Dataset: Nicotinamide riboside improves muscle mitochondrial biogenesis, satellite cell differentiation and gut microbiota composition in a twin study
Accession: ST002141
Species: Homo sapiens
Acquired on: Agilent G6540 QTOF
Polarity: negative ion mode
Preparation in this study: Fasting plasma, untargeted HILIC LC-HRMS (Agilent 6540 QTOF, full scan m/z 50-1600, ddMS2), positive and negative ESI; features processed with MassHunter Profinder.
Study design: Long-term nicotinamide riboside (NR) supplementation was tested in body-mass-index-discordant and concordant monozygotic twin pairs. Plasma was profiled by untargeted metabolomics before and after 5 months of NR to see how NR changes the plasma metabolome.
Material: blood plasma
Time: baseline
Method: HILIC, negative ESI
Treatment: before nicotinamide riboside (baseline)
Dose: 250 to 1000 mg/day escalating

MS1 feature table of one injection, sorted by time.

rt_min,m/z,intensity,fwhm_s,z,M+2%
10.99,711.000,9.1e2,4,-,-
10.99,672.994,8.6e2,11,-,-
11.00,657.002,1.1e3,26,-,-
11.00,633.001,1.0e3,21,-,-
11.00,725.001,9.5e2,34,-,-
11.01,775.007,1.1e3,12,-,-
11.01,765.005,1.1e3,43,-,-
11.01,873.013,1.0e3,9,-,-
11.01,531.004,1.0e3,7,-,-
11.01,288.995,8.7e2,3,-,-
11.02,372.998,1.3e3,6,-,-
11.02,592.998,1.2e3,36,-,-
11.02,416.995,1.1e3,13,-,-
11.02,452.997,1.1e3,17,-,-
11.02,334.994,1.1e3,13,-,-
11.02,651.007,1.0e3,7,-,-
11.02,791.004,1.0e3,15,-,-
11.02,823.004,9.4e2,28,-,-
11.03,598.999,1.2e3,11,-,-
11.03,587.002,1.2e3,19,-,-
11.03,534.995,1.2e3,18,-,-
11.03,322.994,1.1e3,16,-,-
11.03,274.993,1.1e3,23,-,-
11.03,250.994,1.0e3,26,-,-
11.03,554.996,1.0e3,7,1,109
11.03,883.013,9.6e2,14,-,-
11.03,594.992,9.1e2,7,-,-
11.03,753.000,8.5e2,20,-,-
11.03,398.993,8.0e2,6,-,-
11.04,584.998,1.3e3,36,-,-
11.04,508.994,1.2e3,20,-,-
11.04,510.997,1.2e3,20,-,-
11.04,450.993,1.1e3,4,-,-
11.04,717.005,9.8e2,10,-,-
11.04,392.990,9.7e2,11,-,-
11.04,715.005,9.5e2,17,-,-
11.04,426.989,9.5e2,7,-,-
11.04,608.994,9.2e2,6,-,-
11.05,434.998,1.2e3,11,-,-
11.05,518.994,1.2e3,30,-,-
11.05,481.003,1.0e3,10,-,-
11.05,526.993,9.9e2,11,-,-
11.05,272.996,9.9e2,23,-,-
11.05,248.996,9.9e2,15,-,-
11.05,415.002,9.8e2,19,-,-
11.05,610.997,9.7e2,12,-,-
11.05,515.002,9.6e2,6,-,-
11.05,803.009,8.9e2,23,-,-
11.05,254.990,8.1e2,13,-,-
11.05,995.004,7.9e2,7,-,-
11.06,424.994,1.2e3,23,-,-
11.06,512.998,1.1e3,18,-,-
11.06,548.997,1.1e3,17,-,-
11.06,552.998,1.0e3,10,-,-
11.06,538.999,1.0e3,17,-,-
11.06,759.004,9.9e2,47,-,-
11.06,720.997,9.7e2,8,-,-
11.06,807.005,9.7e2,78,-,-
11.06,310.996,9.1e2,13,-,-
11.06,987.012,8.6e2,36,-,-
11.06,811.001,8.5e2,20,-,-
11.06,460.989,8.1e2,6,-,-
11.07,611.005,1.1e3,9,-,-
11.08,719.000,1.1e3,10,-,-
11.08,392.996,1.1e3,7,-,-
11.08,644.993,1.1e3,5,-,-
11.08,488.994,1.1e3,6,-,-
11.08,707.002,1.0e3,47,-,-
11.08,238.996,1.0e3,7,-,-
11.08,402.999,1.0e3,6,-,-
11.08,658.998,9.5e2,12,-,-
11.08,346.992,9.4e2,20,-,-
11.08,620.994,8.6e2,9,-,-
11.08,929.005,8.3e2,21,-,-
11.08,290.994,8.0e2,5,-,-
11.09,681.001,1.1e3,32,-,-
11.09,366.987,1.1e3,6,-,-
11.09,727.004,1.1e3,25,-,-
11.09,302.993,9.8e2,12,-,-
11.09,767.005,9.8e2,12,-,-
11.09,328.993,9.2e2,4,-,-
11.09,714.996,8.7e2,8,-,-
11.09,386.996,8.6e2,5,-,-
11.10,500.997,1.2e3,19,-,-
11.10,555.003,1.2e3,35,-,-
11.10,484.993,1.2e3,12,-,-
11.10,486.996,1.1e3,20,-,-
11.10,961.006,1.1e3,38,-,-
11.10,632.997,1.1e3,21,-,-
11.10,735.003,1.0e3,17,-,-
11.10,560.999,9.7e2,11,-,-
11.10,168.990,9.0e2,8,-,-
11.10,843.012,9.0e2,13,-,-
11.10,827.008,8.4e2,27,-,-
11.11,661.002,1.1e3,20,-,-
11.11,672.994,1.1e3,6,-,-
11.11,713.000,1.0e3,9,-,-
11.11,775.001,9.8e2,26,-,-
11.11,733.005,9.8e2,21,-,-
11.11,841.010,9.8e2,4,-,-
11.11,492.992,9.4e2,6,-,-
11.11,787.003,9.1e2,29,-,-
11.12,623.000,1.2e3,27,-,-
11.12,667.000,1.2e3,47,-,-
11.12,614.998,1.1e3,28,-,-
11.13,613.004,1.2e3,4,-,-
11.13,711.006,1.2e3,15,-,-
11.13,476.993,1.1e3,40,-,-
11.13,875.007,1.0e3,12,-,-
11.13,789.004,1.0e3,39,-,-
11.13,793.001,9.9e2,8,-,-
11.13,761.004,9.9e2,34,-,-
11.13,678.994,9.0e2,6,-,-
11.13,965.013,8.1e2,7,-,-
11.14,576.999,1.3e3,26,-,-
11.14,607.003,1.2e3,21,-,-
11.14,316.989,1.2e3,6,-,-
11.14,544.999,1.2e3,7,-,-
11.14,478.998,1.2e3,22,-,-
11.14,487.002,1.2e3,11,-,-
11.14,380.995,9.9e2,10,-,-
11.14,817.002,9.6e2,29,-,-
11.14,943.006,9.3e2,47,-,-
11.15,348.995,1.2e3,17,-,-
11.15,745.005,1.1e3,16,-,-
11.15,552.993,1.0e3,4,-,-
11.15,652.996,1.0e3,21,-,-
11.15,773.001,1.0e3,26,-,-
11.15,757.003,9.7e2,24,-,-
11.15,739.004,9.0e2,21,-,-
11.16,352.991,1.2e3,17,-,-
11.16,230.989,1.1e3,13,-,-
11.16,428.997,1.1e3,13,-,-
11.16,113.989,1.0e3,42,-,-
11.16,370.997,9.9e2,15,-,-
11.16,364.994,9.9e2,9,-,-
11.16,911.005,9.6e2,3,-,-
11.16,937.007,8.7e2,69,-,-
11.16,246.998,8.7e2,6,-,-
11.17,590.999,1.2e3,16,-,-
11.17,731.001,1.1e3,61,-,-
11.17,372.993,1.1e3,4,-,-
11.17,597.002,1.1e3,7,1,-
11.17,470.999,1.0e3,9,-,-
11.17,749.007,1.0e3,8,-,-
11.17,570.999,1.0e3,15,-,-
11.17,691.005,9.0e2,13,-,-
11.17,291.005,8.9e2,4,-,-
11.17,1035.005,8.1e2,61,-,-
11.18,590.994,1.2e3,20,-,-
11.18,322.994,1.2e3,7,-,-
11.18,655.000,1.1e3,23,-,-
11.18,304.995,1.0e3,9,-,-
11.18,512.994,8.8e2,4,-,-
11.18,868.997,8.5e2,7,-,-
11.18,859.004,8.5e2,42,-,-
11.18,689.009,8.2e2,4,-,-
11.18,286.985,8.2e2,10,-,-
11.19,649.000,1.2e3,21,-,-
11.19,346.995,1.1e3,25,-,-
11.19,650.998,1.1e3,16,-,-
11.19,653.005,1.1e3,11,-,-
11.19,700.995,9.5e2,5,-,-
11.19,921.005,8.9e2,3,-,-
11.20,602.997,1.2e3,48,-,-
11.20,414.996,1.2e3,17,-,-
11.20,388.994,1.2e3,16,-,-
11.20,743.001,1.1e3,38,-,-
11.20,496.999,1.1e3,15,-,-
11.20,320.998,1.0e3,24,-,-
11.20,811.008,9.2e2,18,-,-
11.20,659.007,9.1e2,5,-,-
11.20,795.004,8.9e2,28,-,-
11.20,871.009,8.8e2,17,-,-
11.20,1049.025,8.3e2,2,-,-
11.22,366.996,1.2e3,5,-,-
11.22,386.993,1.2e3,24,-,-
11.22,620.994,9.6e2,4,-,-
11.22,957.011,8.5e2,25,-,-
11.22,875.008,8.0e2,4,-,-
11.22,891.004,7.9e2,49,-,-
11.23,703.005,1.2e3,12,1,-
11.23,446.995,1.2e3,21,-,-
11.23,679.002,1.1e3,37,-,-
11.23,821.012,1.0e3,10,-,-
11.23,554.996,9.8e2,7,-,-
11.23,626.998,9.8e2,6,-,-
11.24,373.001,1.2e3,6,-,-
11.24,785.004,1.1e3,61,-,-
11.24,640.999,1.0e3,32,-,-
11.24,412.998,1.0e3,28,-,-
11.24,757.010,1.0e3,5,-,-
11.24,831.004,9.8e2,27,-,-
11.24,819.003,9.6e2,30,-,-
11.24,240.991,9.4e2,30,-,-
11.24,899.010,9.3e2,11,-,-
11.24,675.008,9.1e2,6,-,-
11.24,561.006,8.9e2,6,-,-
11.25,492.997,1.2e3,32,-,-
11.25,520.998,1.2e3,24,-,-
11.25,729.002,1.1e3,27,-,-
11.25,494.998,1.1e3,34,-,-
11.25,230.986,1.1e3,7,-,-
11.25,690.998,1.1e3,13,-,-
11.25,607.001,1.0e3,4,-,-
11.25,596.997,1.0e3,4,-,-
11.25,658.998,9.7e2,5,-,-
11.25,841.002,8.2e2,4,-,-
11.26,334.993,1.2e3,9,-,-
11.26,256.987,1.2e3,29,-,-
11.26,336.994,1.2e3,3,-,-
11.26,698.999,1.2e3,29,-,-
11.26,625.001,1.2e3,30,-,-
11.26,701.004,1.1e3,29,-,-
11.26,396.992,1.1e3,4,-,-
11.26,777.006,9.9e2,31,-,-
11.26,192.990,9.1e2,13,-,-
11.26,969.006,9.0e2,47,-,-
11.27,550.999,1.2e3,24,-,-
11.27,576.999,1.2e3,31,-,-
11.27,609.000,1.1e3,23,-,-
11.27,696.998,1.1e3,19,-,-
11.27,689.000,1.1e3,37,-,-
11.27,613.004,1.0e3,8,-,-
11.27,242.988,9.1e2,11,-,-
11.27,848.996,8.7e2,9,-,-
11.28,550.992,1.2e3,6,-,-
11.28,398.995,1.2e3,23,-,-
11.28,478.996,1.2e3,32,-,-
11.28,362.992,1.1e3,12,-,-
11.28,558.991,9.5e2,6,-,-
11.28,889.005,9.2e2,29,-,-
11.28,329.000,8.8e2,10,-,-
11.28,804.997,8.4e2,4,-,-
11.28,955.008,7.9e2,25,-,-
11.29,448.998,1.2e3,15,-,-
11.29,316.991,1.1e3,6,-,-
11.29,389.000,9.9e2,6,-,-
11.29,809.007,9.7e2,11,-,-
11.29,298.995,9.5e2,26,-,-
11.29,310.996,9.1e2,9,-,-
11.29,863.006,9.1e2,31,-,-
11.30,532.998,1.2e3,43,-,-
11.30,799.003,9.9e2,26,-,-
11.30,290.998,9.8e2,9,-,-
11.30,298.998,9.1e2,12,-,-
11.30,869.010,8.9e2,23,-,-
11.30,412.992,8.8e2,7,-,-
11.30,254.990,8.3e2,11,-,-
11.31,444.996,1.2e3,20,-,-
11.31,567.000,1.2e3,26,-,-
11.31,292.990,1.2e3,8,-,-
11.31,669.002,1.2e3,57,-,-
11.31,404.998,1.2e3,29,-,-
11.31,606.993,9.9e2,11,-,-
11.31,223.000,9.5e2,18,-,-
11.31,330.999,8.4e2,3,-,-
11.31,224.997,7.9e2,14,-,-
11.32,615.003,1.2e3,6,1,-
11.32,474.993,1.2e3,7,-,-
11.32,460.992,1.1e3,12,-,-
11.32,621.000,1.1e3,15,-,-
11.32,538.994,1.1e3,20,-,-
11.32,366.993,1.1e3,36,-,-
11.32,410.989,1.0e3,4,-,-
11.32,558.997,9.7e2,9,-,-
11.32,676.996,9.3e2,7,-,-
11.32,844.996,8.6e2,31,-,-
11.32,951.007,8.2e2,26,-,-
11.32,289.004,8.1e2,7,-,-
11.32,744.998,8.0e2,4,-,-
11.33,805.004,1.2e3,51,-,-
11.33,587.001,1.1e3,21,-,-
11.33,380.994,1.1e3,18,-,-
11.33,574.997,1.1e3,34,-,-
11.33,735.009,1.0e3,4,-,-
11.33,753.007,1.0e3,12,-,-
11.33,865.008,9.2e2,45,-,-
11.33,364.997,9.2e2,13,-,-
11.33,857.005,8.8e2,35,-,-
11.33,893.003,8.8e2,25,-,-
11.33,367.000,8.4e2,5,-,-
11.34,619.002,1.2e3,34,-,-
11.34,608.993,1.1e3,6,-,-
11.34,280.987,1.0e3,11,-,-
11.34,651.004,9.7e2,6,-,-
11.34,949.012,9.7e2,24,-,-
11.34,601.005,8.6e2,6,-,-
11.34,1005.009,8.6e2,6,-,-
11.35,519.001,1.1e3,19,-,-
11.35,734.998,1.1e3,51,-,-
11.35,560.999,1.1e3,7,-,-
11.35,388.994,1.1e3,7,-,-
11.35,845.009,8.8e2,12,-,-
11.35,825.006,8.5e2,23,-,-
11.36,512.998,1.3e3,50,-,-
11.36,727.005,1.2e3,21,-,-
11.36,259.001,1.0e3,9,-,-
11.36,725.005,1.0e3,28,-,-
11.36,663.004,9.9e2,33,-,-
11.36,284.995,9.0e2,10,-,-
11.36,246.998,8.5e2,6,-,-
11.36,286.984,8.4e2,4,-,-
11.37,643.000,1.3e3,26,-,-
11.37,302.990,1.0e3,10,-,-
11.37,747.001,9.6e2,61,-,-
11.37,266.990,9.0e2,9,-,-
11.37,933.007,8.5e2,51,-,-
11.38,494.992,1.2e3,7,-,-
11.38,508.992,1.2e3,8,-,-
11.38,614.998,1.2e3,20,-,-
11.38,256.985,1.2e3,9,-,-
11.38,763.003,1.1e3,42,-,-
11.38,692.995,1.1e3,13,-,-
11.38,917.009,8.8e2,75,-,-
11.38,666.993,8.7e2,4,-,-
11.38,1043.005,7.9e2,30,-,-
11.39,338.996,1.2e3,9,-,-
11.39,452.997,1.2e3,25,-,-
11.39,336.989,1.2e3,9,-,-
11.39,466.999,1.2e3,7,-,-
11.39,563.003,9.7e2,5,-,-
11.39,212.995,9.1e2,7,-,-
11.39,829.004,8.8e2,35,-,-
11.40,283.001,1.2e3,4,-,-
11.40,515.002,1.1e3,14,-,-
11.40,709.003,1.1e3,31,-,-
11.40,696.997,1.0e3,4,-,-
11.40,851.005,8.7e2,39,-,-
11.40,624.994,8.3e2,4,-,-
11.40,975.011,8.3e2,15,-,-
11.41,354.993,1.2e3,43,-,-
11.41,668.995,1.2e3,6,-,-
11.41,554.999,1.1e3,13,-,-
11.41,588.994,1.1e3,7,-,-
11.41,250.994,1.1e3,35,-,-
11.41,695.003,1.0e3,42,-,-
11.41,556.993,9.7e2,13,-,-
11.41,656.993,9.2e2,7,-,-
11.41,873.005,8.9e2,62,-,-
11.41,884.999,8.3e2,6,-,-
11.41,1075.008,8.0e2,3,-,-
11.41,260.995,8.0e2,19,-,-
11.42,384.993,1.3e3,39,-,-
11.42,610.999,1.2e3,28,-,-
11.42,462.997,1.2e3,10,-,-
11.42,383.001,1.1e3,5,-,-
11.42,711.000,1.0e3,21,-,-
11.42,817.007,9.7e2,10,-,-
11.42,591.004,8.4e2,7,-,-
11.43,498.999,1.2e3,21,-,-
11.43,645.001,1.2e3,34,-,-
11.43,552.997,1.2e3,22,-,-
11.43,346.993,1.2e3,14,-,-
11.43,414.999,1.1e3,15,-,-
11.43,853.004,8.9e2,30,-,-
11.44,412.994,1.2e3,28,-,-
11.44,827.006,1.1e3,31,-,-
11.44,769.002,1.0e3,34,-,-
11.44,801.013,9.5e2,6,-,-
11.44,881.005,9.0e2,12,-,-
11.44,959.010,8.7e2,40,-,-
11.45,604.995,1.3e3,4,-,-
11.45,342.994,1.2e3,9,-,-
11.45,334.989,1.1e3,10,-,-
11.45,290.988,1.1e3,4,-,-
11.45,586.996,9.8e2,6,-,-
11.45,979.010,8.9e2,68,-,-
11.45,780.997,8.5e2,6,-,-
11.46,518.995,1.2e3,12,-,-
11.46,783.004,1.2e3,42,-,-
11.46,298.992,9.3e2,4,-,-
11.46,829.014,8.7e2,9,-,-
11.46,867.011,8.3e2,21,-,-
11.47,773.005,1.1e3,28,-,-
11.48,673.004,1.2e3,39,-,-
11.48,649.000,1.1e3,19,-,-
11.48,474.992,1.0e3,4,-,-
11.48,1049.014,9.8e2,13,-,-
11.48,609.003,9.2e2,9,-,-
11.48,941.002,8.0e2,15,-,-
11.48,963.010,7.9e2,50,-,-
11.49,737.009,1.2e3,14,-,-
11.49,384.999,1.2e3,4,-,-
11.49,278.990,9.7e2,37,-,-
11.49,927.007,9.6e2,18,-,-
11.49,642.998,9.3e2,6,-,-
11.49,855.003,9.3e2,78,-,-
11.49,859.007,8.7e2,35,-,-
11.50,540.993,1.2e3,9,-,-
11.50,494.994,1.0e3,12,-,-
11.50,921.010,9.5e2,25,-,-
11.50,766.999,9.3e2,25,-,-
11.51,590.992,1.2e3,6,-,-
11.51,550.998,1.2e3,39,-,-
11.51,436.995,1.2e3,48,-,-
11.51,404.994,1.2e3,9,-,-
11.51,687.000,1.1e3,24,-,-
11.51,708.994,9.5e2,5,-,-
11.51,823.001,9.4e2,28,-,-
